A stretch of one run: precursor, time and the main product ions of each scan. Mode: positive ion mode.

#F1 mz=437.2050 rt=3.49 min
"Ion m/z","Intensity"
"105.0762","66"
"166.1205","52"
"166.1315","46"
"200.9085","54"
"223.0846","110"
"236.9371","60"
"245.1129","54"
"268.2734","100"
"276.8208","46"
"299.2433","66"
"299.2644","135"
"303.1265","108"
"303.3715","89"
"304.1289","83"
"323.3126","46"
"333.1859","60"
"336.9483","54"
"338.8363","64"
"355.8484","46"
"396.8498","123"
"397.1200","48"
"437.2020","999"

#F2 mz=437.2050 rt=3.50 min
"Ion m/z","Intensity"
"70.0706","94"
"71.0892","85"
"79.0605","70"
"81.0752","60"
"95.0930","68"
"96.8954","220"
"98.9909","99"
"114.9876","60"
"124.0206","58"
"157.0984","70"
"171.1209","140"
"173.9976","131"
"203.9872","90"
"239.1610","70"
"248.1252","60"
"261.1025","58"
"268.2732","249"
"299.2619","353"
"304.1213","68"
"305.1662","60"
"396.8627","58"
"437.2069","999"

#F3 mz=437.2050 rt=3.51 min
"Ion m/z","Intensity"
"108.0867","39"
"111.0579","42"
"117.0584","61"
"138.1225","93"
"144.0872","39"
"163.1488","41"
"167.1337","39"
"183.1562","109"
"186.0454","56"
"205.1417","39"
"214.1076","42"
"236.9888","49"
"247.1101","39"
"254.0938","42"
"261.0977","53"
"287.1264","46"
"297.2032","42"
"299.3220","51"
"303.1403","42"
"326.9641","41"
"396.8512","49"
"437.2064","999"

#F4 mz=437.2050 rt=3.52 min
"Ion m/z","Intensity"
"70.0725","333"
"87.0607","269"
"91.0542","236"
"93.0719","355"
"95.0917","236"
"96.0833","269"
"98.0645","290"
"140.0723","312"
"158.0619","365"
"164.9934","290"
"166.1330","473"
"189.0712","505"
"212.1534","408"
"216.1015","290"
"235.0814","494"
"245.1153","247"
"256.1096","344"
"268.2648","999"
"272.7650","290"
"279.0446","258"
"303.1279","516"
"328.9704","290"

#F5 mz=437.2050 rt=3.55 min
"Ion m/z","Intensity"
"98.1035","47"
"100.1211","55"
"123.1250","64"
"124.1009","47"
"131.0962","72"
"133.1007","59"
"153.1521","76"
"165.0136","55"
"171.9979","68"
"172.1238","49"
"179.0692","51"
"243.2338","51"
"248.1618","57"
"255.1343","55"
"267.8448","59"
"268.2755","57"
"303.1252","236"
"312.8302","84"
"326.2106","72"
"352.2068","49"
"379.8390","53"
"437.2091","999"

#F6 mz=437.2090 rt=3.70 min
"Ion m/z","Intensity"
"128.1224","44"
"135.1236","34"
"141.9788","35"
"157.0879","50"
"162.0472","47"
"173.1148","41"
"212.9884","44"
"248.0418","41"
"254.2608","39"
"255.1410","48"
"271.8102","41"
"284.1410","38"
"299.2638","37"
"303.1302","216"
"314.8011","60"
"319.2645","41"
"352.0874","54"
"363.1568","48"
"371.2014","38"
"375.3236","42"
"396.2400","39"
"437.2084","999"

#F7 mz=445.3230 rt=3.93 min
"Ion m/z","Intensity"
"79.0613","346"
"91.0590","729"
"95.0923","260"
"105.0730","838"
"107.0880","359"
"119.0921","369"
"131.0881","943"
"143.0909","495"
"145.1061","999"
"156.0921","566"
"157.1057","617"
"159.1223","297"
"170.1076","274"
"171.1210","508"
"172.1232","340"
"181.1096","284"
"183.1205","851"
"195.1212","399"
"209.1391","373"
"214.1688","412"
"247.1573","330"
"347.8322","709"

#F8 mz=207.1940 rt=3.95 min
"Ion m/z","Intensity"
"78.9902","96"
"83.0581","83"
"84.9661","36"
"94.0708","211"
"95.0743","86"
"96.0849","48"
"98.9631","35"
"103.0450","46"
"109.0803","50"
"110.0847","54"
"110.1016","34"
"115.0633","46"
"118.0672","56"
"121.0807","91"
"123.0966","34"
"135.0978","589"
"136.1052","999"
"137.1091","323"
"146.0693","68"
"149.1121","138"
"165.0742","45"
"207.1938","190"

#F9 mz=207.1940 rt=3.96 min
"Ion m/z","Intensity"
"72.0507","52"
"78.9899","122"
"80.0557","32"
"84.9639","55"
"94.0707","114"
"95.0745","35"
"96.0869","62"
"96.9693","48"
"98.9660","37"
"100.0296","32"
"102.0393","34"
"120.9593","134"
"121.0804","53"
"122.0892","65"
"122.9539","47"
"124.1024","37"
"135.0967","536"
"136.1047","999"
"137.1118","192"
"138.1135","76"
"149.1155","87"
"207.1957","265"

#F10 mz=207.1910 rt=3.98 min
"Ion m/z","Intensity"
"72.0432","110"
"78.0067","43"
"78.9888","408"
"79.0591","38"
"81.0030","38"
"84.9473","84"
"91.0590","67"
"94.0706","94"
"101.0263","41"
"102.0212","63"
"102.0401","45"
"107.0503","42"
"109.0849","56"
"120.9612","181"
"121.0840","66"
"124.9625","183"
"135.0970","619"
"136.1051","999"
"137.1135","238"
"140.9612","66"
"148.0947","41"
"149.1148","107"

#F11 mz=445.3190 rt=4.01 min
"Ion m/z","Intensity"
"93.0758","419"
"95.0875","365"
"105.0720","999"
"119.0897","277"
"129.0736","258"
"131.0912","395"
"133.1099","447"
"143.0910","348"
"145.1078","543"
"147.1182","288"
"148.1247","236"
"171.1212","341"
"181.1045","251"
"183.1209","486"
"184.1286","305"
"195.1201","343"
"197.1378","320"
"199.1520","380"
"229.1329","215"
"263.1766","350"
"323.2292","327"
"347.8296","299"

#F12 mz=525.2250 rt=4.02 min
"Ion m/z","Intensity"
"110.1029","28"
"173.1032","38"
"188.1557","28"
"236.2462","999"
"237.2487","117"
"286.2609","245"
"287.2688","70"
"303.1693","34"
"383.3057","59"
"425.8108","26"
"429.2951","54"
"465.2150","29"
"466.2026","39"
"525.2200","22"

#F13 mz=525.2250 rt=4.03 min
"Ion m/z","Intensity"
"110.1049","33"
"147.0543","43"
"191.1055","26"
"228.2397","29"
"236.2462","999"
"237.2458","103"
"238.0347","56"
"286.2603","115"
"383.3122","38"
"387.0722","41"
"429.3276","50"
"440.2473","22"
"465.2003","69"
"466.2050","33"
"525.2306","75"

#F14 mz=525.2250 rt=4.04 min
"Ion m/z","Intensity"
"110.1009","31"
"117.0626","50"
"135.0908","21"
"173.1010","40"
"189.0525","22"
"233.1226","22"
"236.2452","999"
"237.2352","25"
"237.2466","95"
"237.2583","27"
"265.1893","22"
"286.2599","227"
"287.2596","28"
"293.1642","24"
"333.1551","23"
"383.3203","148"
"399.1690","29"
"407.7857","26"
"425.8058","25"
"465.1977","105"

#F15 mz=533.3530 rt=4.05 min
"Ion m/z","Intensity"
"79.0568","27"
"111.0984","97"
"122.1024","21"
"137.1124","999"
"137.1500","24"
"138.1174","51"
"155.1231","854"
"156.1235","81"
"217.0800","224"
"218.0854","41"
"235.0930","944"
"236.0943","40"
"287.1671","47"
"299.2727","29"
"456.8079","25"
"515.3340","28"

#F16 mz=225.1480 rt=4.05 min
"Ion m/z","Intensity"
"115.0602","454"
"120.9590","125"
"121.0857","135"
"127.0597","169"
"128.0671","999"
"130.0684","277"
"141.0667","118"
"141.0753","128"
"141.0836","139"
"142.0811","138"
"143.0825","190"
"147.0952","352"
"148.1049","115"
"154.0676","148"
"167.0771","203"
"169.0943","97"
"195.0987","99"
"196.1313","98"
"209.1125","178"
"210.1195","229"
"223.1308","126"
"225.1480","580"

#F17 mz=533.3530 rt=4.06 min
"Ion m/z","Intensity"
"91.0587","66"
"95.0913","23"
"109.0822","25"
"109.1059","29"
"111.0971","86"
"122.0827","70"
"137.1123","999"
"138.1156","88"
"155.1235","790"
"156.1246","68"
"175.1243","28"
"217.0794","311"
"235.0927","944"
"236.0966","137"
"248.2688","42"
"299.2717","95"
"360.8007","25"
"361.2796","26"
"457.7287","24"
"475.8123","27"
"476.8176","62"
"515.3448","38"

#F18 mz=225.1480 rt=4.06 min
"Ion m/z","Intensity"
"80.0525","210"
"98.9664","115"
"100.9614","118"
"103.0588","134"
"115.0585","320"
"116.0686","198"
"127.0520","91"
"127.0621","118"
"128.0663","999"
"129.0731","124"
"130.0658","328"
"133.0775","226"
"141.0750","386"
"147.0957","235"
"156.0667","92"
"167.0791","120"
"168.0848","233"
"169.0950","314"
"194.1034","96"
"209.1165","612"
"210.1248","371"
"225.1471","671"

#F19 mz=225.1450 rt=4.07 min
"Ion m/z","Intensity"
"80.0546","153"
"97.9728","103"
"115.0610","673"
"116.0690","136"
"127.0589","333"
"128.0701","999"
"129.0644","236"
"141.0760","385"
"142.0771","160"
"143.0846","184"
"145.8993","120"
"147.0974","149"
"148.1019","107"
"154.0717","438"
"166.0753","109"
"183.1104","120"
"194.0809","112"
"195.0948","200"
"209.1068","156"
"209.1225","123"
"223.1336","109"
"225.1465","911"

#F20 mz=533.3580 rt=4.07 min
"Ion m/z","Intensity"
"69.0791","39"
"111.0961","116"
"125.0020","67"
"137.1125","872"
"137.1776","25"
"138.1155","141"
"155.1248","860"
"156.1288","119"
"176.0596","39"
"217.0821","140"
"235.0919","999"
"236.0975","77"
"270.0884","22"
"299.2683","37"
"313.1641","33"
"314.7982","34"
"376.0747","26"
"446.6518","28"
"474.8320","38"
"476.8427","34"
"508.5607","43"
"516.3447","24"

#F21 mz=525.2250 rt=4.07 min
"Ion m/z","Intensity"
"70.0715","60"
"110.1023","33"
"116.0757","22"
"117.0586","26"
"134.1045","20"
"169.0163","23"
"174.1065","73"
"181.0203","37"
"236.2440","999"
"237.2324","49"
"237.2485","104"
"249.1684","23"
"286.2611","271"
"287.2633","151"
"383.3117","42"
"383.3304","38"
"407.7815","41"
"408.8105","35"
"425.8100","81"
"465.1927","36"
"469.2361","29"
"484.2658","101"

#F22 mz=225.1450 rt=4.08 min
"Ion m/z","Intensity"
"89.0429","120"
"92.0616","115"
"100.9544","289"
"115.0583","318"
"116.0626","145"
"128.0681","999"
"129.0683","387"
"130.0702","316"
"141.0743","485"
"142.0787","252"
"147.0985","277"
"155.0751","114"
"155.0957","171"
"167.0908","95"
"168.0842","262"
"182.0941","137"
"192.0910","122"
"195.1093","103"
"209.1111","120"
"210.1193","113"
"223.1277","247"
"225.1466","482"

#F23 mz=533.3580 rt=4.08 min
"Ion m/z","Intensity"
"71.0873","52"
"110.1138","89"
"111.0961","122"
"120.0924","38"
"129.0968","22"
"137.1122","877"
"138.1160","81"
"145.0759","37"
"155.1237","999"
"156.1275","147"
"182.1684","29"
"217.0795","342"
"218.0909","27"
"235.0951","965"
"236.0946","156"
"237.0910","27"
"247.1247","27"
"313.2135","62"
"316.8610","28"
"456.7863","37"
"474.8288","50"
"520.8403","35"

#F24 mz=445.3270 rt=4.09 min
"Ion m/z","Intensity"
"79.0571","680"
"80.0591","524"
"93.0744","916"
"105.0743","790"
"107.0900","999"
"131.0909","638"
"141.0755","684"
"143.0905","700"
"145.1079","610"
"151.0791","567"
"155.0930","428"
"156.0999","468"
"159.1226","455"
"173.1378","468"
"183.1205","730"
"185.1347","627"
"195.1281","421"
"209.1396","581"
"210.1417","660"
"211.1519","421"
"262.1760","567"
"347.8281","889"

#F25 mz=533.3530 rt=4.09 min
"Ion m/z","Intensity"
"109.0372","28"
"109.1053","25"
"111.0943","55"
"112.0833","36"
"137.1126","521"
"138.0171","21"
"138.1198","45"
"155.1230","908"
"158.1223","21"
"158.9511","33"
"176.0516","22"
"206.1319","26"
"217.0798","173"
"235.0915","999"
"235.1260","21"
"236.0829","33"
"270.2542","22"
"289.1597","50"
"363.2796","26"
"456.8187","32"
"507.3230","22"
"515.3160","41"

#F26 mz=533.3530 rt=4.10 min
"Ion m/z","Intensity"
"94.0701","32"
"111.0966","86"
"120.0870","28"
"123.1012","47"
"137.1132","797"
"138.1177","97"
"155.1247","683"
"181.1020","26"
"201.1236","25"
"217.0809","197"
"218.0843","33"
"235.0914","999"
"236.0980","42"
"292.1108","30"
"297.9581","30"
"299.2683","47"
"364.1643","28"
"374.1079","47"
"474.8195","42"
"478.7993","30"
"515.3323","69"
"533.3514","51"

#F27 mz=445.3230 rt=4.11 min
"Ion m/z","Intensity"
"91.0564","306"
"93.0740","340"
"95.0902","281"
"105.0747","999"
"106.0791","201"
"119.0923","307"
"129.0734","249"
"131.0882","224"
"133.1073","509"
"145.1049","340"
"155.0863","304"
"157.1087","634"
"159.1225","275"
"163.0833","296"
"169.1078","319"
"171.1248","373"
"181.1075","213"
"211.1462","287"
"221.1170","222"
"221.1415","226"
"233.1420","353"
"240.2088","205"

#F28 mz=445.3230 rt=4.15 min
"Ion m/z","Intensity"
"91.0587","671"
"105.0742","999"
"107.0907","290"
"115.0599","315"
"117.0756","295"
"119.0911","844"
"131.0871","696"
"133.1052","447"
"143.0852","361"
"145.1059","993"
"155.0868","326"
"157.1051","352"
"169.1079","581"
"171.1196","841"
"183.1260","515"
"194.1104","292"
"197.1340","283"
"209.1413","292"
"221.1422","292"
"223.1565","375"
"235.1573","343"
"347.8288","801"

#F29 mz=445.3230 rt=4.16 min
"Ion m/z","Intensity"
"81.0739","253"
"91.0557","584"
"93.0732","408"
"105.0736","999"
"107.0920","279"
"115.0610","248"
"117.0747","412"
"119.0926","334"
"129.0774","451"
"131.0937","619"
"133.1059","250"
"143.0957","455"
"145.1078","715"
"155.0893","379"
"157.1075","258"
"173.1424","255"
"183.1226","586"
"185.1394","341"
"195.1213","229"
"213.1721","336"
"299.2023","289"
"347.8279","328"

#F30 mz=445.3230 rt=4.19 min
"Ion m/z","Intensity"
"77.0416","263"
"81.0759","288"
"91.0605","458"
"105.0765","519"
"107.0882","588"
"131.0920","266"
"133.1077","709"
"141.0746","295"
"142.0863","327"
"143.0943","371"
"145.1068","999"
"155.0911","253"
"169.1059","450"
"171.1256","330"
"175.1903","261"
"181.1068","317"
"183.1212","271"
"197.1425","308"
"199.1503","290"
"279.2164","327"
"300.1981","357"
"347.8276","500"

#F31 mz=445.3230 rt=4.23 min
"Ion m/z","Intensity"
"81.0773","349"
"93.0735","557"
"105.0729","604"
"117.0750","278"
"119.0901","372"
"129.0713","365"
"131.0908","701"
"133.1070","416"
"142.0839","410"
"143.0943","347"
"145.1064","999"
"153.0702","326"
"155.0910","356"
"157.1067","695"
"159.1225","403"
"161.1355","255"
"169.1053","270"
"171.1228","434"
"184.1263","235"
"185.1380","281"
"195.1233","496"
"249.1683","309"

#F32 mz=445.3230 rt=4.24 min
"Ion m/z","Intensity"
"91.0586","759"
"93.0749","712"
"95.0900","256"
"105.0782","999"
"107.0899","406"
"119.0929","477"
"129.0758","453"
"131.0906","437"
"133.0976","415"
"143.0918","579"
"145.1082","555"
"155.0962","311"
"157.1075","299"
"159.1207","259"
"169.1075","606"
"179.0933","292"
"183.1290","630"
"195.1241","714"
"205.1225","275"
"206.1174","290"
"235.1587","268"
"273.1718","254"

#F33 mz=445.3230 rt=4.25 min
"Ion m/z","Intensity"
"91.0591","672"
"93.0719","427"
"95.0887","413"
"105.0747","645"
"107.0900","440"
"128.0676","378"
"129.0745","535"
"131.0910","621"
"133.1056","661"
"143.0877","394"
"145.1061","999"
"157.1042","688"
"168.0970","339"
"169.1084","451"
"181.1075","433"
"183.1231","570"
"185.1357","338"
"187.1497","367"
"194.1152","335"
"195.1252","389"
"197.1424","672"
"445.3246","443"

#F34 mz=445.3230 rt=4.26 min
"Ion m/z","Intensity"
"91.0582","684"
"93.0726","644"
"105.0744","477"
"107.0891","408"
"117.0734","539"
"119.0883","386"
"129.0739","522"
"131.0911","416"
"133.1073","828"
"145.1048","999"
"147.1197","406"
"159.1276","298"
"171.1282","286"
"195.1228","345"
"197.1397","309"
"199.1566","313"
"209.1407","284"
"223.1620","278"
"237.1757","301"
"246.1437","300"
"247.1563","276"
"347.8279","274"

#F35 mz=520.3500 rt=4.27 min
"Ion m/z","Intensity"
"105.0355","18"
"137.0738","397"
"147.0584","18"
"152.0391","46"
"174.0488","18"
"174.0598","27"
"193.0376","22"
"198.0365","27"
"248.1138","55"
"260.2552","22"
"290.1199","60"
"304.1551","27"
"308.1298","177"
"309.1179","26"
"378.2733","22"
"406.2823","31"
"407.2664","38"
"427.0789","37"
"427.8121","18"
"484.3367","24"
"502.3495","42"
"520.3536","999"

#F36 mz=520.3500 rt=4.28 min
"Ion m/z","Intensity"
"95.0543","53"
"136.0655","12"
"137.0740","294"
"137.1061","16"
"152.0388","12"
"165.1148","12"
"191.0823","12"
"195.0816","12"
"196.9554","16"
"230.1014","12"
"290.1169","79"
"295.1493","12"
"308.1245","72"
"309.1417","38"
"337.9900","14"
"378.2823","50"
"406.2466","80"
"406.2726","18"
"425.8081","26"
"478.8223","21"
"485.3238","22"
"520.3500","999"

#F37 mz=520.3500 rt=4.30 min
"Ion m/z","Intensity"
"121.0610","22"
"137.0730","424"
"145.1068","18"
"147.0613","36"
"170.9269","43"
"194.0451","52"
"227.1833","17"
"266.1057","21"
"275.1093","18"
"282.9984","36"
"290.1176","62"
"308.1291","205"
"309.1225","19"
"378.2659","96"
"379.2959","23"
"406.2678","26"
"406.2905","21"
"425.8049","26"
"502.3375","22"
"503.4834","27"
"506.0436","17"
"520.3517","999"

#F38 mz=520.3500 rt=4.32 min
"Ion m/z","Intensity"
"77.0439","64"
"81.0717","42"
"93.0730","41"
"105.0387","37"
"113.1107","42"
"137.0745","679"
"138.0760","134"
"214.0932","46"
"245.1049","52"
"248.1127","62"
"250.1030","53"
"266.1166","264"
"290.1184","161"
"308.1276","280"
"309.1390","46"
"399.4114","44"
"406.2708","55"
"407.7943","56"
"423.2932","55"
"424.3045","40"
"487.2611","55"
"520.3507","999"

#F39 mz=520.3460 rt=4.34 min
"Ion m/z","Intensity"
"105.0388","78"
"107.0458","64"
"123.1065","31"
"137.0739","752"
"182.1190","48"
"249.1040","32"
"261.0681","52"
"283.1161","39"
"290.1122","41"
"290.1267","37"
"305.1802","36"
"308.1317","255"
"309.1441","66"
"344.2596","32"
"373.2817","35"
"378.2763","169"
"406.2572","57"
"406.2782","57"
"425.8056","66"
"427.7891","34"
"444.8050","35"
"520.3480","999"

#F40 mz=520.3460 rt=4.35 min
"Ion m/z","Intensity"
"105.0389","62"
"120.0522","72"
"123.0452","68"
"137.0738","438"
"138.0737","67"
"143.0880","20"
"152.0546","34"
"169.1059","22"
"170.1022","34"
"179.0741","27"
"180.1290","28"
"241.2738","21"
"248.1113","42"
"290.1165","52"
"292.0997","21"
"308.1329","100"
"378.2704","52"
"380.2520","23"
"385.3057","21"
"406.2575","105"
"478.2428","22"
"520.3494","999"

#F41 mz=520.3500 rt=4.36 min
"Ion m/z","Intensity"
"81.0681","42"
"105.0378","54"
"105.0761","25"
"106.0419","29"
"135.0868","25"
"136.0810","41"
"137.0741","599"
"138.0780","91"
"147.0542","103"
"154.0278","26"
"173.0996","36"
"179.0768","52"
"270.9898","42"
"290.2575","105"
"308.1416","48"
"309.1377","34"
"334.1738","22"
"378.2820","72"
"394.0789","78"
"406.2699","50"
"423.2797","26"
"520.3550","999"

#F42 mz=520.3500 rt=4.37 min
"Ion m/z","Intensity"
"105.0366","74"
"137.0736","510"
"138.0737","59"
"145.0712","26"
"173.1052","36"
"207.0097","68"
"210.1077","26"
"248.1098","94"
"266.1268","46"
"290.1192","94"
"291.1305","60"
"308.1298","112"
"309.1373","96"
"331.1728","24"
"372.9275","24"
"378.2743","59"
"406.2464","24"
"406.2833","93"
"409.7875","36"
"443.8279","33"
"484.3188","30"
"520.3496","999"

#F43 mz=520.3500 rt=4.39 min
"Ion m/z","Intensity"
"123.0895","39"
"135.0869","36"
"137.0744","445"
"145.1005","62"
"183.1575","28"
"194.9278","41"
"200.0813","21"
"204.1220","30"
"206.1123","26"
"248.0999","22"
"248.1131","27"
"260.8006","23"
"266.1162","38"
"309.1389","35"
"378.2773","97"
"395.8159","22"
"406.2741","64"
"407.2610","36"
"409.2760","36"
"437.6750","23"
"460.8069","36"
"520.3485","999"

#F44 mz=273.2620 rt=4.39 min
"Ion m/z","Intensity"
"62.0643","52"
"71.0879","58"
"85.1074","96"
"87.0578","118"
"88.0444","27"
"91.0574","47"
"109.0695","58"
"120.0867","46"
"130.9185","52"
"132.9093","127"
"133.9008","49"
"135.1043","43"
"138.9736","32"
"148.9239","59"
"150.9257","34"
"184.0743","51"
"198.9350","28"
"212.2450","271"
"213.2506","75"
"230.2556","999"
"255.2476","146"
"256.2618","28"

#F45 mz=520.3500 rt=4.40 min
"Ion m/z","Intensity"
"105.0397","38"
"117.0690","36"
"119.0860","37"
"137.0751","613"
"162.1095","40"
"179.0711","38"
"249.0732","82"
"290.1131","82"
"290.1527","52"
"296.2314","45"
"308.1326","180"
"313.9245","37"
"331.2109","38"
"361.3261","44"
"378.2844","63"
"406.2657","63"
"421.9030","56"
"427.7697","37"
"427.8186","37"
"433.1833","41"
"511.5190","99"
"520.3528","999"

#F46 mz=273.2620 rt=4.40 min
"Ion m/z","Intensity"
"57.0733","55"
"58.0703","27"
"71.0872","59"
"78.0450","73"
"85.1059","58"
"87.0645","37"
"93.0745","27"
"105.0736","31"
"130.9126","24"
"132.9109","26"
"144.0958","24"
"148.0304","55"
"148.9223","85"
"165.9276","37"
"177.9054","23"
"178.0933","24"
"212.2466","240"
"213.2514","38"
"230.2565","999"
"231.2542","139"
"255.2530","183"
"256.2562","54"

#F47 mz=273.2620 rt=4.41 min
"Ion m/z","Intensity"
"71.0894","54"
"77.0444","43"
"88.0476","60"
"120.9574","39"
"121.0304","42"
"130.1018","45"
"130.9065","37"
"131.9215","42"
"148.1036","51"
"148.9258","160"
"149.9350","45"
"152.9097","49"
"169.0801","39"
"178.0992","39"
"185.1373","39"
"198.9382","133"
"212.2438","331"
"213.2449","231"
"230.2563","999"
"231.2612","166"
"255.2473","119"
"270.8605","45"

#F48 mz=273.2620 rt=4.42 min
"Ion m/z","Intensity"
"71.0934","48"
"87.0578","105"
"88.0417","40"
"100.0854","54"
"105.0711","40"
"105.1289","185"
"131.9215","187"
"132.9051","56"
"135.8750","40"
"141.1516","51"
"148.9180","53"
"159.1239","42"
"165.0746","69"
"185.0535","51"
"210.8816","56"
"212.2438","372"
"229.1138","48"
"230.2560","999"
"231.2608","206"
"246.1353","38"
"256.2357","45"
"257.2534","38"

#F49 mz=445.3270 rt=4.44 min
"Ion m/z","Intensity"
"81.0737","319"
"91.0588","728"
"93.0745","554"
"95.0896","370"
"105.0732","518"
"117.0726","409"
"119.0886","678"
"131.0920","639"
"135.1224","197"
"141.0735","619"
"143.0926","707"
"145.1055","999"
"155.0900","307"
"156.0969","411"
"157.1093","307"
"159.1243","213"
"169.1038","481"
"171.1213","373"
"183.1192","209"
"185.1381","371"
"209.1390","222"
"221.1398","243"

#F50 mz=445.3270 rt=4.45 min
"Ion m/z","Intensity"
"77.0438","545"
"79.0590","330"
"91.0568","668"
"93.0709","275"
"93.0814","297"
"105.0767","999"
"109.0746","280"
"117.0750","415"
"119.0927","290"
"121.1080","473"
"133.1054","380"
"141.0766","299"
"143.0901","731"
"145.1062","941"
"157.1076","707"
"169.1084","377"
"171.1172","386"
"181.1079","538"
"183.1235","501"
"195.1233","400"
"197.1346","348"
"211.1555","661"

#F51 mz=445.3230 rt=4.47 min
"Ion m/z","Intensity"
"91.0577","467"
"93.0755","297"
"95.0902","299"
"105.0738","577"
"107.0912","382"
"119.0894","348"
"128.0684","206"
"131.0912","421"
"143.0951","240"
"145.1074","999"
"155.0956","258"
"157.1090","307"
"159.1245","261"
"169.1090","188"
"181.1091","307"
"183.1246","439"
"185.1367","289"
"195.1194","559"
"209.1401","426"
"221.1335","257"
"235.1575","273"
"347.8300","341"

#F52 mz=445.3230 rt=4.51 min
"Ion m/z","Intensity"
"91.0596","999"
"93.0746","623"
"105.0742","758"
"115.0571","360"
"119.0925","794"
"131.0904","810"
"133.1056","543"
"143.0909","601"
"145.1079","951"
"155.0939","490"
"156.0981","376"
"157.1077","805"
"159.1207","442"
"169.1034","586"
"173.1396","378"
"181.1063","392"
"183.1266","599"
"185.1355","530"
"195.1216","422"
"198.1465","354"
"207.1247","375"
"209.1427","525"

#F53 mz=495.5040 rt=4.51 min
"Ion m/z","Intensity"
"80.0539","10"
"84.0820","10"
"98.0634","8"
"107.0881","6"
"112.0595","6"
"112.0699","8"
"112.0994","10"
"141.1075","6"
"171.1173","9"
"201.1167","7"
"212.2424","43"
"213.2451","9"
"236.2451","7"
"254.2719","11"
"264.2410","8"
"266.2574","103"
"267.2614","12"
"268.2671","25"
"272.2734","7"
"284.2674","60"
"366.3778","10"
"495.5032","999"

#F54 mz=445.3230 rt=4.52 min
"Ion m/z","Intensity"
"81.0753","345"
"91.0581","640"
"93.0735","999"
"95.0904","507"
"105.0769","658"
"107.0882","571"
"119.0891","738"
"129.0752","547"
"131.0916","573"
"133.1064","437"
"143.0907","679"
"145.1056","541"
"147.1232","382"
"159.1235","477"
"169.1046","493"
"171.1193","649"
"181.1051","363"
"185.1376","401"
"193.1073","339"
"195.1234","471"
"209.1410","500"
"211.1490","327"

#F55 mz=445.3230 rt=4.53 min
"Ion m/z","Intensity"
"81.0745","271"
"91.0573","489"
"93.0736","556"
"95.0902","337"
"105.0751","999"
"119.0912","467"
"129.0774","303"
"131.0918","422"
"143.0914","459"
"145.1075","639"
"157.1055","485"
"159.1244","520"
"167.0929","258"
"183.1270","363"
"185.1378","385"
"195.1240","396"
"196.1304","341"
"197.1377","398"
"207.1283","300"
"211.1584","337"
"223.1546","319"
"347.8292","296"

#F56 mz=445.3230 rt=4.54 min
"Ion m/z","Intensity"
"91.0582","380"
"93.0736","348"
"105.0764","999"
"107.0902","407"
"117.0761","225"
"119.0901","345"
"129.0754","206"
"133.1066","281"
"141.0772","213"
"143.0918","237"
"145.1055","813"
"155.0906","302"
"169.1110","352"
"171.1245","278"
"179.0872","230"
"182.1117","281"
"183.1225","218"
"185.1421","272"
"197.1405","258"
"209.1349","213"
"219.1207","278"
"249.1748","215"

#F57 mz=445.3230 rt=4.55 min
"Ion m/z","Intensity"
"91.0573","769"
"93.0744","579"
"95.0903","596"
"105.0757","999"
"107.0902","362"
"119.0907","428"
"121.1077","350"
"129.0746","296"
"131.0913","411"
"133.1069","635"
"143.0903","814"
"145.1072","593"
"147.1235","567"
"155.0940","450"
"169.1077","384"
"171.1266","576"
"173.1392","332"
"181.1100","395"
"183.1191","337"
"185.1385","395"
"221.1401","290"
"261.1656","499"

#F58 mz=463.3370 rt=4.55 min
"Ion m/z","Intensity"
"91.0586","507"
"93.0743","612"
"105.0739","793"
"107.0885","429"
"119.0933","663"
"129.0735","337"
"131.0937","937"
"133.1061","519"
"143.0904","398"
"145.1058","775"
"155.0905","386"
"159.1253","999"
"171.1179","706"
"183.1160","416"
"183.1324","434"
"185.1400","385"
"195.1243","388"
"196.1345","313"
"197.1395","579"
"223.1561","552"
"237.1717","328"
"347.8300","647"

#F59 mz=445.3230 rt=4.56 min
"Ion m/z","Intensity"
"91.0586","843"
"93.0740","999"
"95.0924","611"
"105.0745","774"
"107.0905","273"
"117.0754","267"
"119.0905","738"
"121.1049","271"
"129.0744","263"
"131.0877","514"
"133.1065","342"
"135.1202","286"
"143.0898","348"
"145.1066","607"
"157.1069","509"
"159.1207","295"
"169.1067","514"
"173.1399","274"
"179.0949","304"
"181.1076","318"
"195.1236","521"
"221.1409","263"

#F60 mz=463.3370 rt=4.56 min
"Ion m/z","Intensity"
"91.0579","890"
"93.0762","750"
"95.0901","999"
"105.0757","776"
"107.0890","704"
"119.0913","532"
"129.0752","472"
"131.0921","804"
"133.1070","636"
"143.0908","717"
"145.1079","835"
"155.0849","466"
"157.1077","479"
"159.1216","507"
"171.1233","695"
"181.1102","426"
"183.1236","750"
"185.1406","588"
"195.1257","452"
"197.1395","922"
"209.1426","457"
"347.8292","407"
